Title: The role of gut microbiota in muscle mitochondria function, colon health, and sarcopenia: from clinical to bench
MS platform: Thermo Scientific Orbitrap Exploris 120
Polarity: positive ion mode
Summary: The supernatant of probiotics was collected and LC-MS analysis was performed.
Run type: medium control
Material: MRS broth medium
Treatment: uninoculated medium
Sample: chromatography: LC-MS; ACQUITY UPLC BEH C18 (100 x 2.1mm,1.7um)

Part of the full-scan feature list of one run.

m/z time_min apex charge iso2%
1054.9 3.44 8.9e5 - -
1002.5 3.44 7.9e5 - -
937.5 3.44 7.5e5 - -
1084.0 3.44 7.4e5 - -
1031.5 3.44 6.2e5 - -
78.1 3.44 5.7e5 - -
574.0 3.46 7.0e6 1 -
726.9 3.46 3.9e6 1 8
176.0 3.46 3.7e6 - -
738.0 3.46 3.6e6 1 -
568.5 3.46 2.4e6 - -
820.1 3.46 2.2e6 - -
609.5 3.46 2.2e6 - -
679.5 3.46 2.0e6 - -
890.9 3.46 2.0e6 - -
154.1 3.46 2.0e6 - -
473.0 3.46 1.9e6 - -
638.5 3.46 1.8e6 - -
703.5 3.46 1.7e6 - -
556.5 3.46 1.7e6 - -
785.5 3.46 1.6e6 - -
509.9 3.46 1.6e6 - -
838.4 3.46 1.5e6 - -
580.5 3.46 1.4e6 - -
662.5 3.46 1.4e6 - -
539.5 3.46 1.4e6 - -
633.0 3.46 1.4e6 - -
550.9 3.46 1.3e6 - -
902.1 3.46 1.3e6 - -
674.5 3.46 1.3e6 - -
867.5 3.46 1.3e6 - -
826.5 3.46 1.2e6 - -
715.5 3.46 1.2e6 - -
145.0 3.46 1.2e6 - -
258.0 3.46 1.1e6 - -
797.5 3.46 1.0e6 - -
756.5 3.46 1.0e6 - -
136.0 3.46 9.9e5 - -
803.0 3.46 9.7e5 - -
884.5 3.46 8.7e5 - -
